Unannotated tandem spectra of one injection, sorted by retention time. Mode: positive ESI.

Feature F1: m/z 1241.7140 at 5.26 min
1151.7213,1000; 1131.6027,993; 649.3375,953; 441.3181,930; 864.4709,917; 864.9725,880; 734.3906,852; 730.9712,841; 1241.7142,814; 1131.1013,763; 807.9272,762; 921.0151,695; 731.4705,673; 921.5164,671

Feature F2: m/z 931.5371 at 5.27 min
649.3373,1000; 231.1761,972; 136.0781,918; 233.1337,863; 143.1211,782; 649.8401,756; 169.1378,639; 723.3732,638; 722.8718,636; 779.9164,614; 261.1295,612; 779.4171,611; 613.8186,575; 197.1323,572

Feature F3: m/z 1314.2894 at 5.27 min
1151.7188,1000; 730.9693,978; 742.3891,665; 731.4758,664; 169.1373,641; 231.1748,635; 441.3165,615; 1152.7250,601; 1094.7017,545; 742.8907,541; 211.1494,526; 266.1688,469; 197.1339,461; 644.3201,454

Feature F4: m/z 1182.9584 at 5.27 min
742.3908,1000; 742.8917,964; 1151.7227,829; 120.0840,775; 231.1761,705; 441.3172,671; 731.4675,640; 526.2778,610; 730.9703,605; 136.0791,590; 1152.7186,572; 197.1338,563; 187.1483,560; 169.1372,528

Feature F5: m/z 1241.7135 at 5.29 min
730.9707,1000; 649.3392,968; 441.3173,944; 1151.7209,936; 864.4723,918; 1131.6007,822; 1131.1001,733; 734.3932,679; 921.5143,678; 731.4736,661; 1152.7225,660; 808.4303,625; 921.0112,623; 864.9725,611

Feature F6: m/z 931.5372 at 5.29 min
136.0786,1000; 120.0837,908; 169.1372,779; 231.1766,754; 233.1334,586; 197.1326,582; 649.3387,574; 143.1218,570; 649.8369,517; 183.1534,498; 86.0996,445; 441.3188,444; 613.8181,414; 779.4174,407

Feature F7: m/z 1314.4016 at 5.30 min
1151.7175,1000; 730.9712,954; 731.4727,756; 441.3167,737; 231.1765,604; 1094.6982,604; 742.8922,562; 742.3892,543; 395.2343,527; 1152.7239,523; 169.1370,512; 197.1322,502; 526.2732,486; 673.3536,460

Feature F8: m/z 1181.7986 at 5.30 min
742.3907,1000; 742.8923,808; 120.0838,711; 169.1366,701; 136.0797,697; 231.1758,697; 730.9684,662; 1151.7218,646; 441.3153,621; 731.4675,604; 197.1338,568; 526.2725,545; 395.2349,512; 183.1528,490

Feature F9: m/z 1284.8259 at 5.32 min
217.1383,1000; 1151.7178,984; 730.9692,865; 233.1004,787; 731.4708,745; 441.3156,732; 231.1757,702; 1152.7319,686; 136.0788,669; 1094.6934,651; 261.0950,649; 245.1347,647; 226.1615,606; 211.1474,545

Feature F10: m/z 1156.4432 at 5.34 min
233.1007,1000; 217.1382,987; 120.0836,792; 245.1331,767; 1151.7207,755; 136.0780,743; 185.0957,666; 231.1752,635; 169.1372,600; 714.3965,541; 730.9656,540; 731.4688,523; 226.1589,511; 1152.7225,509

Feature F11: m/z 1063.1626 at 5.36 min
120.0831,1000; 136.0785,797; 169.1360,721; 197.1334,584; 217.1376,518; 86.0983,469; 245.1334,454; 226.1242,453; 395.2362,453; 730.9669,453; 231.1756,425; 292.1349,421; 233.1010,402; 526.2822,379

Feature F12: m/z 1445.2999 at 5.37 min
730.9664,1000; 1151.7177,940; 731.4691,840; 1152.7208,741; 441.3166,728; 1094.6964,529; 226.1598,497; 233.0997,494; 217.1384,456; 245.1330,445; 231.1750,443; 1218.6188,415; 893.4385,392; 673.3538,370

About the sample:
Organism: Bos taurus (cow) with fermenting bacteria
Instrument: maXis
Study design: Metabolite profiling of commercial and homemade yogurts, milk with yogurt culture, and organic milk from a food metabolomics class project. Samples differ by product type and brand, with a few runs of solvent blanks and standards.
This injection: method: C18 reverse phase, positive ESI, maXis Impact; material: yogurt; brand: Kroger; extract: ethanol-water (19:1)
Data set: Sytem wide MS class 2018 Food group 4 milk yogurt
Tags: yogurt, milk, food, GFOP
MassIVE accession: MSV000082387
